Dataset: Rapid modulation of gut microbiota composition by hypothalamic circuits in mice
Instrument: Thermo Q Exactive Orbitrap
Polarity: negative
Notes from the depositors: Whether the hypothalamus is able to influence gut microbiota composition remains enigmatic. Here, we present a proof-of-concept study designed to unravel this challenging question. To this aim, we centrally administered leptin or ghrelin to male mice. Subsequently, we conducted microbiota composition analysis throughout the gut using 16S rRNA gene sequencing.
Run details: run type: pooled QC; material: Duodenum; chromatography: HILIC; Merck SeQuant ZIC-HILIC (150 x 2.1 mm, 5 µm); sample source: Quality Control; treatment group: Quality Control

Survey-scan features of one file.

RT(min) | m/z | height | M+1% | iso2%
2.60 | 431.2290 | 6.0e5 | 22 | -
2.60 | 181.0549 | 5.8e5 | - | -
2.60 | 80.9655 | 5.5e5 | - | -
2.60 | 165.0236 | 5.0e5 | - | -
2.60 | 154.9997 | 4.8e5 | - | -
2.60 | 273.0376 | 4.7e5 | - | -
2.60 | 427.1977 | 4.7e5 | - | -
2.60 | 529.2834 | 4.7e5 | 26 | -
2.60 | 130.9312 | 4.7e5 | - | -
2.60 | 179.0029 | 4.6e5 | - | -
2.60 | 401.2043 | 4.6e5 | - | -
2.60 | 142.0521 | 4.2e5 | - | -
2.60 | 251.0596 | 4.1e5 | - | -
2.60 | 545.2776 | 3.9e5 | - | -
2.60 | 254.0153 | 3.9e5 | - | -
2.60 | 105.0204 | 3.7e5 | - | -
2.60 | 83.0255 | 3.7e5 | - | -
2.60 | 169.0516 | 3.6e5 | - | -
2.60 | 492.2422 | 3.4e5 | 40 | -
2.60 | 245.9843 | 3.3e5 | - | -
2.60 | 84.0095 | 3.1e5 | - | -
2.60 | 773.5343 | 3.0e5 | - | -
2.60 | 723.4989 | 3.0e5 | - | -
2.60 | 128.0188 | 2.9e5 | - | -
2.60 | 440.2116 | 2.7e5 | - | -
2.60 | 271.0046 | 2.7e5 | - | -
2.60 | 348.1491 | 2.6e5 | - | -
2.60 | 181.0186 | 2.5e5 | - | -
2.60 | 386.1645 | 2.4e5 | - | -
2.60 | 103.0047 | 2.3e5 | - | -
2.60 | 82.9465 | 2.2e5 | - | -
2.60 | 368.1177 | 2.1e5 | - | -
2.60 | 102.0206 | 2.1e5 | - | -
2.60 | 79.9567 | 2.0e5 | - | -
2.60 | 139.0049 | 1.9e5 | - | -
2.60 | 221.0307 | 1.9e5 | - | -
2.60 | 501.2879 | 1.9e5 | - | -
2.60 | 306.1379 | 1.8e5 | - | -
2.60 | 145.0630 | 1.8e5 | - | -
2.60 | 552.2989 | 1.8e5 | - | -
2.60 | 304.1224 | 1.7e5 | - | -
2.60 | 177.0236 | 1.7e5 | - | -
2.60 | 259.0223 | 1.7e5 | - | -
2.60 | 91.9910 | 1.6e5 | - | -
2.60 | 144.9929 | 1.6e5 | - | -
2.60 | 318.1017 | 1.6e5 | - | -
2.60 | 265.1478 | 1.4e5 | - | -
2.60 | 115.0413 | 1.4e5 | - | -
2.60 | 441.2134 | 1.4e5 | - | -
2.60 | 177.0414 | 1.3e5 | - | -
2.60 | 114.0209 | 1.3e5 | - | -
2.60 | 255.0179 | 1.3e5 | - | -
2.60 | 332.1175 | 1.2e5 | - | -
2.60 | 72.9932 | 1.1e5 | - | -
2.60 | 284.0267 | 1.1e5 | - | -
2.60 | 391.2704 | 1.0e5 | - | -
2.60 | 579.3905 | 1.0e5 | - | -
2.60 | 84.9436 | 9.6e4 | - | -
2.60 | 346.1331 | 9.6e4 | - | -
2.60 | 661.3604 | 9.6e4 | - | -
2.60 | 409.0602 | 9.4e4 | - | -
2.60 | 174.0239 | 8.6e4 | - | -
2.60 | 126.0209 | 7.7e4 | - | -
2.60 | 116.9298 | 7.3e4 | - | -
2.60 | 85.0048 | 6.4e4 | - | -
2.60 | 171.0672 | 5.4e4 | - | -
2.60 | 125.0005 | 5.4e4 | - | -
2.65 | 223.0498 | 9.2e5 | - | -
2.65 | 190.0188 | 8.1e5 | - | -
2.65 | 168.0676 | 7.6e5 | - | -
2.65 | 246.9918 | 7.6e5 | - | -
2.65 | 193.0511 | 6.2e5 | - | -
2.65 | 250.0681 | 5.2e5 | - | -
2.65 | 352.1222 | 5.0e5 | - | -
2.65 | 91.0014 | 4.9e5 | - | -
2.65 | 206.9974 | 4.4e5 | - | -
2.65 | 390.1594 | 4.0e5 | - | -
2.65 | 647.3448 | 3.3e5 | 48 | -
2.65 | 513.2523 | 3.2e5 | - | -
2.65 | 202.0728 | 3.0e5 | - | -
2.65 | 320.1172 | 2.8e5 | - | -
2.65 | 727.5304 | 2.7e5 | - | -
2.65 | 231.9320 | 2.7e5 | - | -
2.65 | 408.1335 | 2.5e5 | - | -
2.65 | 362.1644 | 2.5e5 | - | -
2.65 | 509.2752 | 2.3e5 | - | -
2.65 | 131.0361 | 1.9e5 | - | -
2.65 | 118.9053 | 1.9e5 | - | -
2.65 | 369.2146 | 1.8e5 | - | -
2.65 | 163.0412 | 1.7e5 | - | -
2.65 | 144.9245 | 1.7e5 | - | -
2.65 | 237.0442 | 1.7e5 | - | -
2.65 | 144.0677 | 1.5e5 | - | -
2.65 | 136.9926 | 1.4e5 | - | -
2.65 | 203.0568 | 1.4e5 | - | -
2.65 | 767.4926 | 1.2e5 | - | -
2.65 | 124.0715 | 1.2e5 | - | -
2.65 | 403.1981 | 1.2e5 | - | -
2.65 | 237.0257 | 1.2e5 | - | -
2.65 | 609.3664 | 1.1e5 | - | -
2.65 | 166.0156 | 9.4e4 | - | -
2.65 | 124.0164 | 9.4e4 | - | -
2.65 | 140.0366 | 8.6e4 | - | -
2.65 | 100.9345 | 8.0e4 | - | -
2.65 | 69.0094 | 8.0e4 | - | -
2.65 | 137.0256 | 7.3e4 | - | -
2.65 | 138.9718 | 6.6e4 | - | -
2.65 | 122.0009 | 5.2e4 | - | -
2.71 | 419.2290 | 3.1e5 | 17 | -
2.71 | 431.1925 | 1.5e5 | - | -
2.71 | 188.0572 | 1.5e5 | - | -
2.71 | 137.0368 | 1.4e5 | - | -
2.71 | 128.9843 | 3.6e4 | - | -
2.76 | 293.0778 | 2.2e5 | - | -
2.76 | 312.0313 | 6.6e4 | - | -
2.81 | 190.0729 | 7.6e5 | - | -
2.81 | 134.0505 | 6.6e5 | - | -
2.81 | 164.0132 | 4.2e5 | - | -
2.81 | 257.0780 | 3.2e5 | - | -
2.81 | 138.0572 | 2.4e5 | - | -
2.81 | 308.0986 | 2.3e5 | - | -
2.81 | 414.1992 | 2.0e5 | - | -
2.81 | 507.2232 | 1.7e5 | - | -
2.81 | 191.0319 | 1.5e5 | - | -
2.81 | 187.0257 | 1.4e5 | - | -
2.81 | 166.0101 | 1.3e5 | - | -
2.81 | 174.0418 | 1.3e5 | - | -
2.81 | 244.0287 | 1.3e5 | - | -
2.81 | 129.0335 | 7.9e4 | - | -
2.81 | 386.1930 | 7.1e4 | - | -
2.81 | 314.1721 | 6.1e4 | - | -
2.81 | 281.2484 | 2.6e4 | - | -
2.87 | 321.0948 | 8.4e5 | - | -
2.87 | 119.0362 | 7.6e5 | - | -
2.87 | 261.0071 | 7.3e5 | - | -
2.87 | 328.1878 | 7.1e5 | 21 | -
2.87 | 215.1040 | 6.2e5 | - | -
2.87 | 443.1923 | 3.4e5 | 32 | -
2.87 | 175.0257 | 2.4e5 | - | -
2.87 | 289.0861 | 2.1e5 | - | -
2.87 | 699.4989 | 1.7e5 | 47 | -
2.87 | 91.0291 | 1.4e5 | - | -
2.87 | 250.0753 | 1.2e5 | - | -
2.87 | 162.8402 | 8.4e4 | - | -
2.87 | 467.3011 | 5.0e4 | - | -
2.87 | 352.0717 | 4.9e4 | - | -
2.87 | 126.0321 | 3.6e4 | - | -
2.92 | 336.1486 | 2.0e5 | - | -
2.92 | 401.1817 | 1.7e5 | - | -
2.92 | 146.0470 | 1.4e5 | - | -
2.92 | 427.1071 | 8.5e4 | - | -
2.92 | 405.2130 | 8.4e4 | - | -
2.92 | 160.8431 | 6.8e4 | - | -
2.92 | 268.9971 | 5.2e4 | - | -
2.92 | 183.0556 | 5.2e4 | - | -
2.92 | 135.0212 | 4.9e4 | - | -
2.98 | 278.1066 | 5.3e5 | 12 | -
2.98 | 267.0750 | 2.6e5 | - | -
2.98 | 183.0055 | 1.3e5 | - | -
2.98 | 273.1089 | 1.2e5 | - | -
2.98 | 755.5243 | 5.7e4 | - | -
2.98 | 121.0308 | 5.2e4 | - | -
2.98 | 178.0520 | 3.7e4 | - | -
3.03 | 162.0571 | 7.8e5 | - | -
3.03 | 193.0361 | 3.2e5 | - | -
3.03 | 133.9930 | 2.6e5 | - | -
3.03 | 197.9906 | 1.6e5 | - | -
3.03 | 429.1768 | 1.6e5 | - | -
3.03 | 647.3447 | 1.4e5 | - | -
3.03 | 441.1760 | 1.4e5 | - | -
3.03 | 479.1921 | 8.4e4 | - | -
3.03 | 556.2966 | 5.1e4 | - | -
3.03 | 136.0527 | 4.6e4 | - | -
3.03 | 151.9999 | 3.6e4 | - | -
3.03 | 327.2329 | 3.3e4 | - | -
3.09 | 343.0818 | 6.9e5 | - | -
3.09 | 359.0110 | 3.3e5 | - | -
3.09 | 303.0027 | 2.9e5 | - | -
3.09 | 182.9972 | 2.6e5 | - | -
3.09 | 229.0058 | 1.8e5 | - | -
3.09 | 317.0189 | 8.5e4 | - | -
3.09 | 95.9529 | 8.3e4 | - | -
3.09 | 80.9655 | 7.0e4 | - | -
3.09 | 182.9751 | 6.0e4 | - | -
3.09 | 228.9018 | 3.4e4 | - | -
3.14 | 68.9955 | 7.2e5 | - | -
3.14 | 624.2536 | 2.1e5 | - | -
3.19 | 316.7391 | 4.6e5 | - | -
3.19 | 318.9320 | 3.5e5 | - | -
3.19 | 111.9764 | 2.8e5 | - | -
3.19 | 485.1561 | 2.2e5 | - | -
3.19 | 228.9825 | 1.7e5 | - | -
3.25 | 224.8038 | 3.9e5 | - | -
3.25 | 226.8018 | 3.4e5 | - | -
3.25 | 126.9100 | 2.9e5 | - | -
3.25 | 90.9810 | 1.4e5 | - | -
3.25 | 509.2388 | 5.6e4 | - | -
3.25 | 158.9920 | 5.2e4 | - | -
3.25 | 115.9219 | 4.4e4 | - | -
3.30 | 261.0070 | 7.8e5 | - | -
